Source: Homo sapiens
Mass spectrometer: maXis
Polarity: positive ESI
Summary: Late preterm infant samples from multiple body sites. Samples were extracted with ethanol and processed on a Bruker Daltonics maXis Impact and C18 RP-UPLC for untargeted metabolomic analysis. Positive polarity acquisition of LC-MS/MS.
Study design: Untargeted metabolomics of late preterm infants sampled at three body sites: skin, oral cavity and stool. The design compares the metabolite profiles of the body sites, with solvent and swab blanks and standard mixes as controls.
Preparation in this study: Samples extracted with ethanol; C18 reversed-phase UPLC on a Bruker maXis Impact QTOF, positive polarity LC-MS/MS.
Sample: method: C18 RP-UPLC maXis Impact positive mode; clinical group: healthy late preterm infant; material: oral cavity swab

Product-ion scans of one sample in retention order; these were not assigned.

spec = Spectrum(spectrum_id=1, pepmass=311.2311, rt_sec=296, peaks={93.0744: 0.08, 95.0522: 0.09, 105.0373: 0.64, 105.0732: 0.07, 125.1009: 0.08, 133.1046: 0.09, 139.1146: 0.08, 149.0641: 1.00, 149.1015: 0.10, 163.1149: 0.09, 165.1320: 0.08, 197.0182: 0.07, 215.0321: 0.13, 293.2169: 0.11})

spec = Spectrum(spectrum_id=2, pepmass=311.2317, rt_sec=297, peaks={81.0750: 0.08, 95.0909: 0.09, 105.0370: 0.70, 107.0890: 0.08, 109.1042: 0.10, 131.0898: 0.08, 139.1166: 0.11, 149.0640: 1.00, 151.1162: 0.09, 155.1112: 0.08, 197.0189: 0.08, 215.0294: 0.11, 235.0922: 0.11, 293.2214: 0.11})

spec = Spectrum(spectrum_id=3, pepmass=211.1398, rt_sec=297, peaks={77.0413: 0.05, 95.0529: 0.11, 105.0372: 1.00, 106.0406: 0.05, 149.0647: 0.50, 150.0681: 0.04})

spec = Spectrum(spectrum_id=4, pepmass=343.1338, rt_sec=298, peaks={105.0368: 1.00, 106.0402: 0.09, 123.0823: 0.11, 124.0892: 0.05, 154.0705: 0.09, 155.0748: 0.08, 156.0858: 0.69, 157.0918: 0.23, 163.0812: 0.89, 164.0822: 0.08, 204.0500: 0.12, 215.0313: 0.07, 277.1523: 0.09, 343.1323: 0.18})

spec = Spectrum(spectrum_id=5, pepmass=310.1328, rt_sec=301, peaks={71.0162: 0.10, 100.0243: 0.09, 116.0197: 0.27, 118.0361: 0.17, 166.9611: 1.00, 168.9583: 0.04, 184.9718: 0.07})

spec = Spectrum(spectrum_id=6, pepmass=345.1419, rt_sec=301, peaks={95.0538: 0.04, 105.0365: 1.00, 106.0405: 0.10, 135.0491: 0.30, 149.0638: 0.25, 163.0804: 0.68, 164.0844: 0.05, 179.0749: 0.24, 215.0294: 0.06, 239.1137: 0.04, 345.1410: 0.09})

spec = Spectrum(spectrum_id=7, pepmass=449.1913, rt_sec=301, peaks={105.0367: 0.05, 149.0618: 0.07, 149.1011: 0.02, 163.0812: 0.02, 191.1101: 0.02, 193.1247: 0.03, 197.0201: 0.02, 215.0284: 0.03, 247.0927: 0.03, 307.1633: 0.02, 333.1046: 0.04, 447.2495: 0.06, 447.2858: 0.10, 449.1909: 1.00})

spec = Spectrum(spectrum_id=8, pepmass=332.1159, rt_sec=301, peaks={105.0367: 0.29, 140.0183: 0.35, 149.0641: 1.00, 150.0676: 0.08, 177.0338: 0.24, 332.1172: 0.06})

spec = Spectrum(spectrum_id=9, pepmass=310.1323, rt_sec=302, peaks={71.0158: 0.15, 100.0246: 0.12, 116.0199: 0.37, 118.0352: 0.22, 166.9612: 1.00, 167.9641: 0.04, 168.9585: 0.05, 184.9730: 0.08})

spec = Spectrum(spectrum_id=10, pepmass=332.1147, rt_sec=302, peaks={105.0369: 0.27, 140.0182: 0.24, 149.0642: 1.00, 150.0671: 0.09, 177.0343: 0.14})

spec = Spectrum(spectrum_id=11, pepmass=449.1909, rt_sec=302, peaks={149.0658: 0.03, 163.0807: 0.02, 193.1240: 0.01, 197.0185: 0.02, 203.1341: 0.01, 215.0305: 0.03, 241.1543: 0.02, 257.1081: 0.01, 259.1584: 0.02, 333.1037: 0.17, 334.1080: 0.03, 387.2134: 0.01, 447.2806: 0.05, 449.1905: 1.00})

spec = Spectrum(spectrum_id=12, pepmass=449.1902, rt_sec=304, peaks={105.0353: 0.02, 125.0999: 0.01, 149.0643: 0.02, 189.1190: 0.02, 215.0303: 0.01, 227.1319: 0.01, 233.0832: 0.03, 245.1442: 0.02, 259.1591: 0.01, 333.1034: 0.28, 334.1046: 0.06, 447.2502: 0.02, 449.1898: 1.00})

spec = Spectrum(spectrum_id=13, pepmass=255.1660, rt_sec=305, peaks={81.0727: 0.09, 91.0550: 0.08, 95.0501: 0.08, 105.0365: 1.00, 106.0376: 0.09, 119.0527: 0.22, 149.1377: 0.05, 163.0802: 0.33, 177.0956: 0.10, 197.0206: 0.08, 215.0264: 0.07})

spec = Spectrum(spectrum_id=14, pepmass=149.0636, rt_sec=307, peaks={77.0410: 0.21, 95.0520: 0.33, 105.0381: 1.00, 106.0439: 0.05, 149.0647: 0.11})

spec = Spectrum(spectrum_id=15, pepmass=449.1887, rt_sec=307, peaks={105.0364: 0.17, 133.0678: 0.11, 149.0277: 0.28, 149.0634: 1.00, 150.0669: 0.10, 193.0909: 0.04, 229.0738: 0.05, 241.1491: 0.04, 449.1880: 0.26})

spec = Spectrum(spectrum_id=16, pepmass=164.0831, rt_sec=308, peaks={77.0407: 0.20, 95.0513: 0.20, 105.0374: 0.83, 106.0393: 0.06, 111.0472: 0.10, 121.0318: 1.00, 122.0378: 0.05})

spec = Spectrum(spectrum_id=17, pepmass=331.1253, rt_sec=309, peaks={105.0361: 0.26, 121.0314: 0.96, 122.0345: 0.07, 149.0634: 0.86, 150.0665: 0.07, 165.0587: 1.00, 166.0622: 0.09})

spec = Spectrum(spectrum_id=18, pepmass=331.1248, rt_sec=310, peaks={105.0359: 0.33, 113.0624: 0.06, 121.0315: 0.77, 122.0349: 0.05, 149.0633: 1.00, 150.0667: 0.09, 165.0580: 0.73, 166.0623: 0.08})

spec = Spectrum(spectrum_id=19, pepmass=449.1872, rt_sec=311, peaks={105.0362: 0.08, 149.0261: 0.06, 149.0627: 0.34, 150.0669: 0.04, 163.0810: 0.03, 215.0250: 0.04, 229.0731: 0.32, 267.0627: 0.04, 327.1479: 0.19, 335.1908: 0.03, 447.1758: 0.04, 447.2461: 0.06, 447.2812: 0.15, 449.1882: 1.00})

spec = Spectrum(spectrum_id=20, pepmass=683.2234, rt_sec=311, peaks={337.1106: 0.41, 338.1177: 0.23, 353.1078: 1.00, 353.2379: 0.07, 354.1122: 0.21, 365.1440: 0.56, 366.1463: 0.53, 367.1464: 0.10, 369.2039: 0.09, 387.2149: 0.30, 388.2195: 0.06})

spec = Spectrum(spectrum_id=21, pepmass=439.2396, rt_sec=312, peaks={105.0355: 0.20, 113.0607: 0.07, 133.1042: 0.09, 149.0622: 0.22, 153.0928: 0.08, 184.0777: 0.17, 197.0131: 0.08, 233.0833: 0.18, 285.0682: 0.09, 399.0905: 0.08, 436.2841: 0.48, 437.1668: 0.09, 437.2912: 0.28, 439.2399: 1.00})

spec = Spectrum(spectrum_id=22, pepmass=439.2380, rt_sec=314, peaks={105.0362: 0.19, 109.1027: 0.07, 123.0836: 0.10, 133.1041: 0.06, 149.0626: 0.43, 165.0598: 0.09, 215.0313: 0.07, 233.0856: 0.20, 263.0826: 0.07, 267.1362: 0.06, 285.0724: 0.08, 436.2857: 0.61, 437.2907: 0.41, 439.2384: 1.00})

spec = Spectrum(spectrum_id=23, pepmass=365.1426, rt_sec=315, peaks={105.0354: 0.27, 121.0347: 0.06, 149.0628: 0.22, 149.1350: 0.06, 159.1210: 0.06, 165.0934: 0.06, 197.0161: 0.10, 215.0292: 0.14, 216.0293: 0.07, 249.0537: 0.08, 313.0988: 0.06, 363.2174: 0.17, 363.2579: 0.09, 365.1423: 1.00})

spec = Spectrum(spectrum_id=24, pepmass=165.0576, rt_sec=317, peaks={77.0401: 0.30, 84.9630: 0.13, 95.0513: 0.45, 105.0361: 1.00, 114.0422: 0.05, 121.0359: 0.13, 163.0310: 0.05})

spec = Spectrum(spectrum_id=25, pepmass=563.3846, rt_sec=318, peaks={227.1315: 0.02, 261.1108: 0.02, 313.1002: 0.01, 323.0872: 0.01, 323.1878: 0.02, 337.1135: 0.01, 341.0956: 0.01, 351.1926: 0.01, 353.1061: 0.01, 353.1691: 0.01, 371.1819: 0.01, 447.2779: 0.01, 561.3502: 0.05, 563.3847: 1.00})

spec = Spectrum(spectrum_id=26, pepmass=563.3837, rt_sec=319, peaks={149.0608: 0.01, 189.1168: 0.01, 227.1315: 0.02, 245.1411: 0.01, 261.1137: 0.03, 277.1829: 0.01, 313.0964: 0.01, 323.0820: 0.01, 323.1835: 0.02, 351.1879: 0.01, 371.2154: 0.01, 447.2770: 0.01, 561.3519: 0.06, 563.3834: 1.00})

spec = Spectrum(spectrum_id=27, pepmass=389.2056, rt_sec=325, peaks={140.0062: 1.00, 149.0121: 0.29, 154.0046: 0.76, 163.0094: 0.61, 182.0357: 0.43, 208.9996: 0.26, 210.0679: 0.32, 219.0570: 0.62, 237.0667: 0.53, 265.0630: 0.47, 303.1146: 0.23, 307.0001: 0.35, 321.1253: 0.61, 363.0639: 0.26})

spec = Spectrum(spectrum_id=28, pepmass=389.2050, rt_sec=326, peaks={140.0065: 1.00, 149.0107: 0.35, 154.0045: 0.70, 163.0096: 0.56, 182.0358: 0.33, 191.0418: 0.25, 209.0001: 0.31, 210.0671: 0.30, 219.0567: 0.71, 237.0665: 0.69, 247.0516: 0.24, 265.0624: 0.37, 307.0002: 0.34, 321.1243: 0.68})

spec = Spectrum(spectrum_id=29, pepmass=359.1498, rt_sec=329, peaks={95.0515: 0.05, 105.0345: 1.00, 105.0700: 0.04, 107.0853: 0.05, 125.0947: 0.04, 131.0855: 0.04, 135.0825: 0.05, 149.0598: 0.12, 163.0769: 0.72, 164.0827: 0.08, 197.0155: 0.04, 215.0248: 0.07, 359.1507: 0.11})

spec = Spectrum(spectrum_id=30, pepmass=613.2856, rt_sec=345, peaks={189.1153: 0.19, 227.1269: 0.54, 245.0659: 0.16, 263.0793: 0.20, 301.0920: 0.16, 365.1331: 0.23, 425.1822: 0.97, 426.1859: 0.26, 443.1984: 0.14, 453.1776: 0.32, 471.1874: 0.17, 611.2734: 0.16, 611.3346: 0.17, 613.2846: 1.00})

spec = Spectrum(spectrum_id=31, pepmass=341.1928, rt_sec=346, peaks={95.0505: 0.05, 95.0858: 0.04, 105.0328: 1.00, 149.0576: 0.07, 151.1125: 0.04, 163.0746: 0.93, 164.0764: 0.05, 215.0221: 0.04, 285.1307: 0.04, 341.1904: 0.20})

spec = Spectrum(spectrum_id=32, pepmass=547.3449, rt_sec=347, peaks={215.0204: 0.05, 233.0766: 0.14, 261.1063: 0.08, 335.2201: 0.06, 337.1025: 0.80, 338.1043: 0.13, 339.1075: 0.04, 545.3467: 0.18, 547.3477: 1.00})

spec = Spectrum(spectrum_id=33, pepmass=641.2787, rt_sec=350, peaks={189.1103: 0.06, 227.1261: 0.57, 228.1273: 0.06, 245.0689: 0.11, 263.0786: 0.23, 301.0930: 0.14, 337.1015: 0.16, 397.1502: 0.06, 415.1596: 0.14, 453.1765: 0.80, 454.1775: 0.19, 471.1855: 0.40, 472.1880: 0.10, 641.2786: 1.00})

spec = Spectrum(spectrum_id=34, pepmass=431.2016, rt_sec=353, peaks={105.0333: 0.20, 133.0640: 0.10, 145.0633: 0.36, 149.0579: 0.50, 163.0734: 0.07, 176.0806: 0.08, 189.0886: 0.07, 221.1146: 0.84, 222.1177: 0.15, 239.1261: 0.15, 257.1369: 0.09, 265.1400: 1.00, 266.1447: 0.17, 429.2520: 0.07})

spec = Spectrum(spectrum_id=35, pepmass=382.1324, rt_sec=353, peaks={81.0698: 0.22, 83.0489: 0.17, 105.0340: 0.38, 107.0853: 0.17, 123.0778: 0.17, 135.0817: 0.23, 149.0580: 0.21, 176.9928: 0.30, 195.0046: 0.23, 213.0373: 0.66, 215.0211: 0.40, 259.0875: 0.20, 293.2075: 0.36, 382.1290: 1.00})

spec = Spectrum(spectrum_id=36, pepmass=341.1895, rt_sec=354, peaks={105.0323: 1.00, 163.0739: 0.74, 164.0793: 0.05, 215.0190: 0.04, 269.1323: 0.07, 285.1270: 0.08, 341.1893: 0.74})

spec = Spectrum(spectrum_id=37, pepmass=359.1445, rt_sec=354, peaks={105.0328: 0.97, 106.0349: 0.09, 121.0274: 1.00, 122.0303: 0.10, 163.0736: 0.98, 164.0767: 0.15, 179.0681: 0.90, 180.0718: 0.06})

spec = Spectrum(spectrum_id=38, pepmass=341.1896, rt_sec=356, peaks={105.0327: 0.83, 106.0374: 0.05, 163.0736: 1.00, 164.0770: 0.07, 269.1344: 0.08, 285.1278: 0.13, 341.1906: 0.62})

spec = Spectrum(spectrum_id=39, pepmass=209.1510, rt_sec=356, peaks={77.0388: 0.07, 95.0487: 0.11, 105.0329: 1.00, 149.0584: 0.40, 179.1047: 0.07, 194.1286: 0.10, 209.1512: 0.23})

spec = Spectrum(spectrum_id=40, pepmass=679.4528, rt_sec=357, peaks={199.1469: 0.02, 335.2134: 0.02, 337.1014: 0.14, 338.1083: 0.03, 341.1898: 0.02, 363.1182: 0.03, 365.1322: 0.30, 366.1332: 0.07, 677.4418: 0.02, 679.4521: 1.00})

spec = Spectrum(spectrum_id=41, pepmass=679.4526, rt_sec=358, peaks={149.0581: 0.02, 335.2167: 0.03, 337.1008: 0.21, 338.1018: 0.03, 363.1137: 0.03, 365.1317: 0.41, 366.1341: 0.08, 367.1415: 0.02, 367.2032: 0.02, 677.4407: 0.03, 679.4523: 1.00})

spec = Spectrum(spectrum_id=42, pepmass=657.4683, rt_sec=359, peaks={125.0944: 0.06, 149.0583: 0.09, 189.1099: 0.08, 227.1248: 0.22, 337.1004: 0.55, 338.1033: 0.99, 339.1063: 1.00, 340.1086: 0.61, 341.1129: 0.08, 397.2163: 0.07, 415.2249: 0.06, 469.0394: 0.07, 469.2343: 0.12, 619.2162: 0.13})

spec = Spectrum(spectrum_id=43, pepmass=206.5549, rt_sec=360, peaks={56.9659: 0.08, 77.0382: 0.19, 95.0482: 0.20, 96.0508: 0.05, 105.0324: 1.00, 105.0701: 0.07, 106.0396: 0.08, 123.0807: 0.04, 149.0460: 0.05, 150.9832: 0.16, 160.9887: 0.11, 168.9927: 0.10, 178.9997: 0.28, 197.0107: 0.57})

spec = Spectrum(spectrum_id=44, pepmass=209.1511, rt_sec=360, peaks={95.0474: 0.10, 105.0326: 1.00, 149.0583: 0.42, 209.1514: 0.08})

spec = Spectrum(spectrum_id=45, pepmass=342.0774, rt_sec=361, peaks={95.0479: 0.07, 105.0323: 1.00, 106.0352: 0.07, 149.0574: 0.67, 150.0610: 0.05, 150.9817: 0.20, 163.0736: 0.07, 168.9921: 0.10, 195.0065: 0.10, 212.9812: 0.19, 230.9919: 0.07, 238.9967: 0.19, 265.0074: 0.05, 283.0220: 0.25})

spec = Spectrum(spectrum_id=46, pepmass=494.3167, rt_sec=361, peaks={105.0322: 0.50, 149.0575: 0.76, 150.0609: 0.09, 184.0707: 0.26, 197.0093: 0.08, 215.0195: 0.14, 267.0497: 0.07, 285.0598: 0.11, 334.0914: 1.00, 335.0941: 0.14, 371.0745: 0.14, 389.0846: 0.11, 475.0992: 0.32, 476.1028: 0.11})

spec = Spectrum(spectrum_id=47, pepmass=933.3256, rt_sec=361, peaks={469.0391: 0.09, 619.2147: 1.00, 620.2180: 0.35, 621.2164: 0.11, 637.2244: 0.11})

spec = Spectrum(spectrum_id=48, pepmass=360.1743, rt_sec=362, peaks={105.0320: 0.30, 149.0573: 1.00, 150.0613: 0.11})

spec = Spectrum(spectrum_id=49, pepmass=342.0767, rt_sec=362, peaks={95.0483: 0.05, 105.0321: 1.00, 106.0356: 0.07, 149.0573: 0.65, 150.0609: 0.06, 150.9817: 0.20, 163.0728: 0.09, 168.9923: 0.10, 195.0064: 0.12, 212.9805: 0.20, 230.9915: 0.07, 238.9959: 0.21, 265.0087: 0.05, 283.0216: 0.24})

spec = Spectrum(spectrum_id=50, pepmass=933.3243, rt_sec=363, peaks={469.0388: 0.09, 619.2138: 1.00, 620.2170: 0.35, 621.2162: 0.11, 637.2238: 0.11})

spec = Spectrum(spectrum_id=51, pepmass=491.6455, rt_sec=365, peaks={105.0316: 0.41, 149.0571: 0.65, 150.0608: 0.06, 184.0699: 0.07, 197.0083: 0.07, 215.0186: 0.11, 267.0488: 0.06, 285.0588: 0.09, 334.0902: 1.00, 335.0938: 0.12, 371.0734: 0.11, 389.0824: 0.09, 475.0969: 0.25, 476.1003: 0.08})

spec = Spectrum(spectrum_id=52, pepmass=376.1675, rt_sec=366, peaks={105.0315: 0.25, 149.0566: 1.00, 150.0606: 0.12})

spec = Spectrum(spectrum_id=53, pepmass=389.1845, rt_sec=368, peaks={105.0312: 0.06, 149.0587: 0.06, 215.0185: 0.07, 233.0737: 1.00, 234.0771: 0.11, 387.2127: 0.05, 389.1840: 0.91})

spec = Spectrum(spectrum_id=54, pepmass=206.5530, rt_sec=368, peaks={56.9657: 0.07, 77.0364: 0.09, 95.0474: 0.13, 105.0317: 1.00, 106.0352: 0.05, 149.0556: 0.05, 150.9809: 0.15, 160.9862: 0.14, 168.9910: 0.07, 178.9983: 0.32, 197.0079: 0.82})

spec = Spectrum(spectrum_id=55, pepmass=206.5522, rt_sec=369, peaks={77.0387: 0.14, 95.0475: 0.37, 105.0318: 1.00, 106.0378: 0.08, 149.0566: 0.06, 150.9809: 0.25, 160.9889: 0.19, 168.9892: 0.17, 178.9980: 0.34, 197.0064: 0.62})

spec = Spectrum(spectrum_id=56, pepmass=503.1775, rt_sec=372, peaks={105.0309: 0.13, 149.0558: 1.00, 150.0593: 0.11, 193.0804: 0.04, 282.0761: 0.05})

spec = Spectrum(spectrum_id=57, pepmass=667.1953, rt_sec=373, peaks={233.0724: 0.10, 337.0956: 1.00, 338.0990: 0.20, 339.2422: 0.14, 353.0898: 0.10, 355.2046: 0.07, 371.1989: 0.04, 373.2156: 0.33, 374.2190: 0.05, 391.2256: 0.12})

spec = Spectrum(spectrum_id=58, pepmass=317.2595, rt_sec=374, peaks={95.0830: 0.04, 105.0308: 0.38, 149.0556: 1.00, 150.0589: 0.11})

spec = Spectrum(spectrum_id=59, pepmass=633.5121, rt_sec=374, peaks={97.0990: 0.11, 111.1137: 0.08, 123.1133: 0.08, 141.1229: 0.13, 149.0549: 0.32, 155.1389: 0.18, 245.2205: 0.22, 253.2471: 0.15, 263.2298: 0.34, 281.2387: 0.64, 282.2411: 0.10, 299.2495: 1.00, 300.2527: 0.18, 337.0956: 0.09})

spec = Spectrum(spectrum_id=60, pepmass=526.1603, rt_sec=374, peaks={105.0316: 0.15, 109.0966: 0.09, 133.0952: 0.09, 149.0562: 0.23, 157.0798: 0.16, 184.0681: 0.29, 186.0719: 0.16, 261.1010: 0.19, 305.0909: 0.47, 373.2155: 0.10, 385.2627: 0.36, 403.1606: 0.19, 409.1170: 0.16, 526.1602: 1.00})

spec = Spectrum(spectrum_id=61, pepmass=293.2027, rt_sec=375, peaks={95.0475: 0.08, 105.0305: 0.10, 105.0684: 0.03, 107.0469: 0.03, 107.0829: 0.03, 121.0607: 0.04, 151.1069: 0.11, 163.1051: 0.04, 165.1232: 0.04, 178.9987: 0.05, 179.1386: 0.03, 197.0075: 0.11, 215.0184: 0.10, 293.2022: 1.00})

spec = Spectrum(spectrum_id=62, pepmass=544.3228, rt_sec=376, peaks={149.0539: 0.04, 184.0683: 1.00, 185.0723: 0.04, 233.0713: 0.05, 261.1026: 0.07, 337.0953: 0.27, 423.1275: 0.06})

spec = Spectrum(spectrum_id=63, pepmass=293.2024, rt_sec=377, peaks={105.0309: 0.31, 151.1075: 0.24, 174.9874: 0.12, 178.9964: 0.21, 192.9958: 0.19, 197.0068: 0.44, 215.0163: 0.60, 231.0475: 0.11, 233.0643: 0.12, 249.0580: 0.30, 267.0456: 0.12, 267.0644: 0.11, 285.0561: 0.12, 293.2029: 1.00})

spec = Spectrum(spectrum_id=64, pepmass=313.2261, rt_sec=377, peaks={105.0307: 0.36, 149.0556: 1.00, 150.0589: 0.05, 313.2267: 0.12})

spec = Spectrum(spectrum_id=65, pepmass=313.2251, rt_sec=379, peaks={105.0304: 0.37, 149.0552: 1.00, 150.0583: 0.06, 293.2023: 0.08, 313.2254: 0.17})

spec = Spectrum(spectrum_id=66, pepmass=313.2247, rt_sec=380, peaks={105.0303: 0.39, 149.0550: 1.00, 150.0584: 0.05, 293.2016: 0.04, 313.2245: 0.17})

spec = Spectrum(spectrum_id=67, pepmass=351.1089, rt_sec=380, peaks={71.0840: 0.03, 89.0556: 0.03, 105.0307: 0.11, 119.0440: 0.06, 133.0815: 0.08, 149.0544: 0.08, 150.0610: 0.03, 151.1068: 0.03, 195.1157: 0.06, 215.0182: 0.06, 251.1154: 0.03, 283.0168: 0.04, 349.2276: 0.03, 351.1098: 1.00})

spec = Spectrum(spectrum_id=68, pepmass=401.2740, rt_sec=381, peaks={105.0308: 0.02, 147.0400: 0.01, 149.0552: 0.01, 163.0717: 0.01, 197.0067: 0.01, 215.0139: 0.01, 271.0644: 0.01, 289.0714: 0.01, 345.1333: 0.03, 346.1331: 0.01, 399.2976: 0.01, 401.2742: 1.00})

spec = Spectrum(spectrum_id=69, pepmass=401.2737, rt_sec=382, peaks={105.0315: 0.01, 149.0553: 0.02, 155.0687: 0.01, 156.0759: 0.02, 163.0700: 0.01, 204.0373: 0.01, 215.0150: 0.01, 271.0606: 0.02, 285.0552: 0.01, 289.0737: 0.01, 345.1318: 0.07, 346.1393: 0.01, 399.1717: 0.01, 401.2735: 1.00})

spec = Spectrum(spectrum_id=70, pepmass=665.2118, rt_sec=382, peaks={335.1137: 0.04, 337.0928: 0.75, 338.0964: 0.14, 351.1083: 1.00, 352.1118: 0.22})

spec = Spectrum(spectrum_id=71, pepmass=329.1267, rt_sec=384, peaks={91.0517: 0.05, 105.0304: 0.31, 119.0450: 0.50, 120.0487: 0.06, 149.0546: 1.00, 150.0582: 0.06, 163.0698: 0.70, 164.0727: 0.08})

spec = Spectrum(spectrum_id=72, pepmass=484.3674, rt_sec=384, peaks={85.0993: 0.16, 89.0577: 0.60, 95.0826: 0.15, 105.0306: 0.28, 117.0880: 0.16, 133.0806: 1.00, 141.1587: 0.25, 149.0585: 0.31, 177.1077: 0.34, 221.1334: 0.18, 263.0703: 0.14, 297.1761: 0.15, 327.1924: 0.26, 467.3332: 0.16})

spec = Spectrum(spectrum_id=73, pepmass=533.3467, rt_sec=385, peaks={105.0299: 0.06, 149.0547: 0.61, 150.0585: 0.05, 193.0789: 0.06, 351.1306: 0.03, 531.3459: 0.09, 533.3486: 1.00})

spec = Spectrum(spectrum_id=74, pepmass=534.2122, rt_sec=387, peaks={105.0295: 0.09, 149.0542: 1.00, 150.0575: 0.10, 193.0788: 0.09})

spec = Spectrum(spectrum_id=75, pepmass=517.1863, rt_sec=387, peaks={105.0296: 0.11, 149.0542: 1.00, 150.0575: 0.10, 193.0790: 0.06})

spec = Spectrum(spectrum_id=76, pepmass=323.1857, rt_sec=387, peaks={109.0009: 0.10, 136.9948: 1.00, 155.0046: 0.14, 211.0656: 0.04})

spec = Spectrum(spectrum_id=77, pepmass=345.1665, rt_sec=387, peaks={105.0297: 0.43, 106.0320: 0.07, 163.0693: 0.38, 164.0726: 0.08, 215.0373: 0.10, 228.9691: 0.03, 233.0459: 0.14, 289.1065: 0.48, 290.1082: 0.04, 345.1675: 1.00})

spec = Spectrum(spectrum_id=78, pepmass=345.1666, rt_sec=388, peaks={105.0296: 0.62, 106.0339: 0.04, 163.0695: 0.52, 164.0714: 0.06, 215.0361: 0.10, 233.0467: 0.20, 285.0281: 0.03, 289.1063: 0.52, 290.1100: 0.07, 345.1668: 1.00})

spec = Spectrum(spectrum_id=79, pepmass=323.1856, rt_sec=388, peaks={109.0010: 0.12, 136.9946: 1.00, 155.0047: 0.14})

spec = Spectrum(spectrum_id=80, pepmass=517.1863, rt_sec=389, peaks={105.0294: 0.12, 149.0540: 1.00, 150.0572: 0.10, 193.0795: 0.05, 233.0691: 0.04})

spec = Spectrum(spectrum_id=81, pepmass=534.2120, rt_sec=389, peaks={105.0296: 0.10, 149.0540: 1.00, 150.0573: 0.10, 193.0791: 0.08, 531.3398: 0.08})

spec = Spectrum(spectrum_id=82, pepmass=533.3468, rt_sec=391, peaks={89.0566: 0.01, 105.0296: 0.02, 149.0530: 0.14, 184.0617: 0.01, 193.0790: 0.01, 227.1175: 0.02, 233.0691: 0.02, 261.0950: 0.01, 389.2471: 0.02, 415.2673: 0.02, 473.3166: 0.01, 531.2397: 0.01, 531.3423: 0.17, 533.3454: 1.00})

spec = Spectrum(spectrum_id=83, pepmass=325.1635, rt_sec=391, peaks={98.9799: 0.38, 110.9792: 0.20, 136.9936: 0.11, 138.9730: 0.56, 156.9834: 1.00, 213.0432: 0.07, 215.0135: 0.05})

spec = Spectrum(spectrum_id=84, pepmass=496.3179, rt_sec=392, peaks={86.0931: 0.05, 104.1024: 0.26, 124.9938: 0.08, 184.0655: 1.00, 185.0678: 0.05, 258.0986: 0.05, 261.0974: 0.05, 313.2593: 0.04, 478.3067: 0.05, 496.3180: 0.17})

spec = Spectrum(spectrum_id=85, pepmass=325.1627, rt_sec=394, peaks={98.9799: 0.43, 105.0295: 0.18, 110.9806: 0.21, 136.9941: 0.13, 138.9731: 0.62, 156.9833: 1.00, 178.9973: 0.07, 184.0652: 0.05, 197.0063: 0.06, 213.0442: 0.07, 215.0110: 0.11})

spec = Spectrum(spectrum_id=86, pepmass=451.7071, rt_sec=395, peaks={104.1019: 0.24, 105.0287: 1.00, 124.9939: 0.15, 163.0677: 0.57, 181.0168: 0.15, 184.0644: 0.41, 198.9592: 0.15, 216.9682: 0.22, 240.0887: 0.70, 283.0756: 0.21, 339.2045: 0.66, 339.2725: 0.18, 357.2134: 0.24, 362.0502: 0.27})

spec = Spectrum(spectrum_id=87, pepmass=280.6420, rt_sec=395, peaks={81.0668: 0.22, 86.0934: 0.24, 93.0665: 0.17, 95.0817: 0.48, 104.1016: 0.25, 124.9926: 0.72, 154.9332: 0.18, 172.9442: 0.20, 181.0162: 0.18, 184.0650: 1.00, 190.9541: 0.18, 198.9567: 0.27, 216.9676: 0.22, 240.0880: 0.32})

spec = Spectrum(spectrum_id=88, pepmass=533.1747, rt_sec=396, peaks={105.0286: 0.94, 106.0315: 0.08, 163.0676: 0.75, 164.0710: 0.10, 197.0023: 0.07, 215.0122: 0.13, 359.0631: 0.06, 362.1104: 0.80, 363.1132: 0.10, 399.0925: 0.11, 503.1127: 1.00, 504.1164: 0.32, 505.1188: 0.06, 521.1224: 0.13})

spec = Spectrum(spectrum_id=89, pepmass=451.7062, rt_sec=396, peaks={104.1026: 0.26, 105.0285: 1.00, 124.9931: 0.22, 163.0668: 0.65, 184.0635: 0.37, 198.9592: 0.17, 215.0128: 0.16, 216.9660: 0.30, 240.0873: 0.84, 283.0747: 0.25, 320.9859: 0.15, 339.2045: 0.53, 357.2147: 0.33, 362.0496: 0.30})

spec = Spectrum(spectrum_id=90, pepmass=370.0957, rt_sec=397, peaks={95.0458: 0.04, 105.0286: 1.00, 106.0318: 0.07, 150.9766: 0.06, 163.0676: 0.42, 168.9871: 0.05, 209.0160: 0.11, 212.9736: 0.06, 253.0024: 0.16})

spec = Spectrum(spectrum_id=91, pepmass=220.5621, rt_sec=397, peaks={77.0350: 0.06, 95.0452: 0.18, 105.0292: 0.83, 106.0343: 0.05, 132.9672: 0.05, 148.9821: 0.10, 150.9774: 0.41, 160.9841: 0.12, 168.9856: 0.29, 178.9931: 0.31, 197.0036: 0.65, 212.9740: 0.05, 215.0125: 1.00, 216.0161: 0.10})
